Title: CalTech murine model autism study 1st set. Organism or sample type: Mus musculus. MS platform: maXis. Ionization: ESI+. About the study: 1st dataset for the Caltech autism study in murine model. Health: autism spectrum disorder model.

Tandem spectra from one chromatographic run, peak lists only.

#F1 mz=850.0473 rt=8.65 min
808.0020 100
850.0368 32
809.0026 25
675.9739 23
319.9371 15
837.1108 10
305.9786 10
550.5024 9
355.9880 9
807.9196 9
365.3058 8
129.0656 8
804.3345 8
201.9354 7
565.9482 7
306.9044 7
457.9768 7
476.2193 7
479.3421 7
583.9818 7
835.4587 7
343.7701 6

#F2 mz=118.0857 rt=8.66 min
118.0844 100
94.9392 4

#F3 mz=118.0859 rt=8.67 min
118.0852 100
76.9336 5

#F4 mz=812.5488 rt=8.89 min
184.0738 100
627.5355 49
628.5359 26
341.3013 19
810.6002 18
812.5432 17
625.5286 17
809.5911 10
629.5485 10
624.5040 7
626.5112 7
623.4951 7
630.5608 6
808.5821 6
261.0800 5
108.0845 5
175.1116 5
524.3737 5
288.2380 5
354.3157 5
207.9899 4
626.6231 4

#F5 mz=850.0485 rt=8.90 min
807.9939 100
850.0463 34
675.9742 18
184.0757 13
808.9927 9
543.9642 8
693.9772 8
320.9941 8
604.5193 8
346.9678 7
104.1064 7
496.1865 7
828.3046 6
236.1355 6
302.2947 6
306.9802 6
420.9861 6
439.1280 5
594.7347 5
627.9744 5
780.5583 5
810.0233 5

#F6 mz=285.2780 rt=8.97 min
285.2796 100
85.0988 18
112.1231 18
75.0460 18
251.1684 14
82.9426 14
222.8714 14
121.0979 13
116.9700 13
112.0876 12
191.1613 12
233.8990 12
259.8896 12
83.0493 11
234.8670 9
97.0609 6
173.1510 6

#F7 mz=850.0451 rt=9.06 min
808.0096 100
850.0380 43
809.0072 21
675.9910 15
184.0699 15
681.5483 10
563.9642 10
675.9011 10
294.9201 9
435.9402 9
597.5431 9
203.1237 9
587.4230 9
545.2621 8
830.4905 8
481.0233 8
197.0615 8
471.9518 8
832.5570 8
231.9187 8
496.1846 8
413.1903 7

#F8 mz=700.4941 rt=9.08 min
184.0727 100
700.4937 32
313.2766 9
185.0740 9
339.2519 6
119.0879 5
645.1663 5
339.2931 5
133.0898 4

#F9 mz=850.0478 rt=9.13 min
808.0045 100
850.0577 30
809.0108 30
818.9658 15
184.0721 15
675.9749 10
835.5518 9
216.9019 9
284.8609 9
467.0406 9
580.3979 9
228.9041 9
431.9435 9
523.9766 8
809.9993 8
808.0665 8
846.5405 8
543.9756 8
460.5061 7
503.1058 7
671.9104 7
210.9224 7

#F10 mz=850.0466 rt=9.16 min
808.0112 100
850.0455 59
808.9960 17
675.9899 14
415.9968 14
184.0729 13
807.9426 13
807.8790 12
432.9207 10
226.8824 10
360.6728 9
712.9529 9
763.4482 9
450.9734 8
782.5831 8
317.1553 8
644.7883 8
247.9398 7
268.0013 7
796.5468 7
803.5205 7
830.5724 7

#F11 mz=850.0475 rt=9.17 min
807.9957 100
850.0489 80
675.9880 36
809.0078 25
754.5262 16
756.5516 15
268.8242 12
324.9439 12
651.5154 11
173.0254 11
341.9346 11
832.4694 11
325.1212 11
848.2289 11
95.0888 10
152.9988 10
268.0957 10
658.6021 10
464.3240 9
506.4862 9
665.5173 9
807.8616 9

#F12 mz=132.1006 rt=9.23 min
86.0946 100
132.1001 54
112.0162 20
88.9988 13
97.0104 13
115.9619 11
120.0248 11
106.0151 8

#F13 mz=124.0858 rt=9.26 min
124.0863 100
123.0558 22
123.1146 6
124.1120 6
123.0919 6
124.0429 5
124.0030 4

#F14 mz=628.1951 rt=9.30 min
371.1028 100
355.0731 73
356.0710 52
299.0625 31
167.0537 29
225.0414 28
223.0640 27
374.1231 22
271.2777 22
373.1034 22
207.0361 21
285.0063 20
226.0349 19
389.1057 18
207.0161 16
347.3307 16
429.0782 16
173.0835 15
117.0904 15
250.9708 15
577.1089 15
300.0554 14

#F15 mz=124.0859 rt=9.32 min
124.0857 100
115.9638 9

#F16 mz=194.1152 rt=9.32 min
194.1166 100
135.0436 24
152.1136 10
172.9743 7
109.0754 5

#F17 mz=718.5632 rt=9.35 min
184.0728 100
577.5209 10
718.5734 9
578.5232 5
185.0735 4

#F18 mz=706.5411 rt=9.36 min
184.0731 100
706.5424 43
185.0734 17
313.2759 13
339.2950 11
703.5583 10
703.5135 10
124.9973 9
186.0744 8
605.9335 7
195.0683 6
256.2726 6
704.5536 6
104.1083 6
449.2708 5
562.5227 5
165.0890 5
470.9281 5
298.2898 5
563.5334 5
97.1036 5
475.9544 5

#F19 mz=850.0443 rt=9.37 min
808.0030 100
850.0449 45
807.8558 17
316.0278 14
417.2602 12
369.0655 11
823.9151 11
187.0136 11
313.2834 11
523.9566 11
305.9698 10
552.0128 10
398.9432 10
305.8870 10
687.6421 10
388.2884 9
848.3842 9
471.9609 9
561.9801 9
109.0149 9
236.9601 9
481.9573 9

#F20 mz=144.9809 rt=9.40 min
144.9824 100
121.9654 84
104.0455 27
131.9569 17
135.9677 16
85.0404 8
132.9564 6
123.9660 6

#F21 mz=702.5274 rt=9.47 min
184.0725 100
702.5177 43
561.5294 17
313.2715 11
185.0745 7
339.2813 7
364.2630 7
562.5188 6
124.9983 6
313.2441 5
121.1031 5
183.9513 4
564.5688 4

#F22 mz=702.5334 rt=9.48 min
184.0729 100
313.2727 21
561.5250 10
185.0769 9
339.2965 8
364.2591 7
125.0005 7
390.2773 5
616.3979 5
563.5389 5
314.2687 5
562.5423 4

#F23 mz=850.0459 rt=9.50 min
807.9968 100
809.0076 21
850.0542 20
675.9826 12
403.1369 10
212.0271 9
507.4520 8
472.2219 8
245.0978 7
387.9104 7
666.5085 7
304.2628 6
847.5800 6
803.3003 6
694.0068 6
121.0987 6
491.1140 6
848.4668 6
441.9913 6
649.5265 6
846.6937 6
808.4167 5

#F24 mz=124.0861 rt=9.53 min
124.0869 100
100.9471 5

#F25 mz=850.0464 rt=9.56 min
808.0042 100
850.0472 45
184.0725 18
808.9983 15
305.9712 12
225.0568 11
219.8307 10
667.5375 10
228.9291 9
474.2197 9
563.9702 9
675.9933 9
543.9501 9
248.9152 8
322.0212 8
268.0006 8
308.9573 8
811.4324 8
847.6260 8
482.9793 8
651.5245 7
531.2109 7

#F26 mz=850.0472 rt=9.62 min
807.9984 100
184.0711 36
850.0482 27
203.1260 16
175.9913 14
543.9581 13
682.3436 12
130.0726 12
120.9652 11
563.9720 11
693.9864 11
847.0562 11
506.4976 10
803.0524 10
652.5364 10
655.9923 9
835.4944 9
812.1844 9
284.0000 9
368.9818 9
411.9418 9
675.9901 9

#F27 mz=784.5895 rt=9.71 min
184.0732 100
784.5913 25
782.5716 12
603.5402 7
146.9819 6

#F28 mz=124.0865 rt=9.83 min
124.0865 100
123.0582 20
123.0913 11
123.9664 11

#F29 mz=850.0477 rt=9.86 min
808.0035 100
184.0745 67
283.9965 29
305.9831 21
756.5472 21
293.9789 20
835.4929 18
651.5587 17
551.4943 17
86.0959 16
543.9579 15
808.9974 14
848.0527 14
834.5244 13
156.0613 12
400.9478 12
784.7734 11
229.1533 11
238.9433 11
227.0516 10
266.1046 9
665.5363 9

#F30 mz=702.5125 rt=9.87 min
184.0731 100
702.5115 43
185.0771 8
125.0000 5
313.2703 5
339.2844 4

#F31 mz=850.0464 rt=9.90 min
808.0032 100
283.9962 33
184.0719 31
834.4913 18
850.0463 16
808.9996 13
209.1359 11
89.9853 10
807.3972 9
303.9877 8
307.9816 8
146.9801 8
807.0339 8
835.5102 8
564.0561 8
832.5370 7
305.9853 7
460.9856 7
478.3363 7
782.5618 7
266.9967 6
285.9951 6

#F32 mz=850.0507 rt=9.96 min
808.0047 100
184.0707 79
850.0482 67
808.9979 32
284.0050 28
504.3337 20
543.9597 18
551.5089 17
782.5574 17
146.9824 16
478.3237 16
265.9824 15
254.9614 14
228.9091 12
847.6934 12
505.3604 12
245.9351 12
265.1311 11
117.0787 11
185.0774 11
651.5258 11
267.9949 11

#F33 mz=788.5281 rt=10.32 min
184.0726 100
786.5959 30
647.5049 23
788.5280 18
648.5020 14
603.5375 11
784.5778 11
605.5520 8
185.0747 8
785.5774 7
146.9824 5

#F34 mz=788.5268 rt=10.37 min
184.0724 100
786.6007 26
647.5068 17
788.5215 11
784.5792 11
603.5400 9
605.5479 5
785.5558 4

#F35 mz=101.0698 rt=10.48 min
101.0706 100
98.5078 13
89.5028 10
91.5034 4

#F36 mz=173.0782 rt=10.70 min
173.0813 100
156.0782 8

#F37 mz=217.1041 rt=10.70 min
217.1047 100
151.9367 11
152.9453 10
153.9344 6
159.0983 6
199.1531 6
171.0207 6
189.1215 6

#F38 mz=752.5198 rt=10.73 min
184.0719 100
752.5231 73
146.9822 26
569.4523 25
693.4493 14
573.4844 12
577.5295 10
551.5037 9
86.0961 9
697.4728 8
547.4686 7
185.0757 6
574.4846 6
570.4561 4
124.9942 4

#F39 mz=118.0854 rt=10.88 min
118.0874 100
94.9430 11
104.9368 4

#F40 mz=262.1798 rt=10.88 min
262.1766 100
132.9857 10
164.1012 5

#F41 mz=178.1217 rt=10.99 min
178.1220 100
119.0461 11

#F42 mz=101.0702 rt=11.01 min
101.0685 100
98.5086 10
88.5012 8

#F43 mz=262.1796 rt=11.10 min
262.1807 100
175.0786 6
161.0624 5
82.9439 5
147.0770 5
246.1625 5
206.1205 5
239.9029 5
138.1020 4
240.9200 4
161.0980 4
245.1479 3

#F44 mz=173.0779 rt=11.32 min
173.0785 100
129.0618 10
86.0716 9
103.0503 8

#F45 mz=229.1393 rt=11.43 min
229.1393 100
119.9711 32
163.9661 30
148.0820 25
211.1304 22
211.0926 20
130.0879 17
172.0988 16
120.9731 12
173.1097 12
174.1019 12
204.9919 12
160.9602 9

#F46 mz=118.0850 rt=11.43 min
118.0835 100
103.0373 12

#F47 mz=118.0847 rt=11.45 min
118.0850 100
111.9709 10
94.9422 7
76.9310 6
77.9311 6

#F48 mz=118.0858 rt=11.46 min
118.0854 100
76.9318 7

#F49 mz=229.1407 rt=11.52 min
229.1373 100
147.9502 9
148.0724 9
204.9938 8
145.9424 7
127.9652 7
211.1264 7
171.1045 6
163.9374 6
83.0844 4

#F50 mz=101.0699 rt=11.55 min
101.0700 100
89.0037 14
84.9940 10
98.0073 9

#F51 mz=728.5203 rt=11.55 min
728.5223 100
184.0727 79
545.4524 24
146.9801 23
523.4756 22
669.4428 16
185.0751 8
86.0943 8
670.4452 7
725.4957 5
546.4698 5
725.5391 4
524.4765 4
211.2035 4
726.5045 4
97.1010 4
212.2086 3
87.0428 3
124.9990 3

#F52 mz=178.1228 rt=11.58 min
178.1192 100
119.0468 33
149.0925 10
176.0904 7
114.9814 7
110.0541 6

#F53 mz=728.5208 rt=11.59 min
184.0726 100
728.5226 75
146.9812 25
669.4500 17
725.5247 16
545.4508 15
523.4769 9
361.2739 8
362.2765 8
670.4528 7
185.0766 7
124.9995 7
726.5408 5
365.2645 5
546.4570 5
86.0951 4
584.5203 4

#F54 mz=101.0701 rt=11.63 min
101.0710 100
98.0034 23

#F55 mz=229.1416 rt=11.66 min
148.0871 100
117.9557 97
186.9798 90
133.9713 72
189.1194 72
145.9560 65

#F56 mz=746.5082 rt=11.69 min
184.0737 100
746.5157 72
605.5484 51
606.5575 40
744.4944 27
601.5195 20
744.5550 19
605.4882 15
703.4620 15
607.5591 11
361.2657 10
602.5148 10
164.0071 10
120.9662 9
129.0676 9
363.9868 8
609.5372 7
267.2797 7
162.9519 7
606.4932 6
133.1026 6
385.2788 6

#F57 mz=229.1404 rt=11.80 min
229.1396 100
181.9739 24
211.1262 22
163.9686 20
116.0685 15
184.0192 14
210.1514 13
213.1173 12
204.9911 12
102.0920 11
145.9511 11
169.0758 11
163.0635 10
189.0981 10
117.0683 8
119.9736 8
184.8879 8
186.9795 8
187.0979 6

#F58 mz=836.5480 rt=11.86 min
651.5318 100
184.0728 88
652.5338 70
836.5486 53
654.5486 34
653.5461 26
833.5833 25
185.0759 22
655.5638 17
341.3018 16
832.5856 16
649.5186 11
185.1352 10
834.5308 10
398.2683 10
143.0894 9
88.0408 8
549.4823 8
782.5811 8
733.5573 7
834.4769 7
146.9803 7

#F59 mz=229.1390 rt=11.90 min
229.1371 100
119.9702 9
166.0419 7
175.0979 6
186.9787 5

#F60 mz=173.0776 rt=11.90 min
173.0780 100
87.0510 14
99.0525 9
114.0925 9
128.1382 5
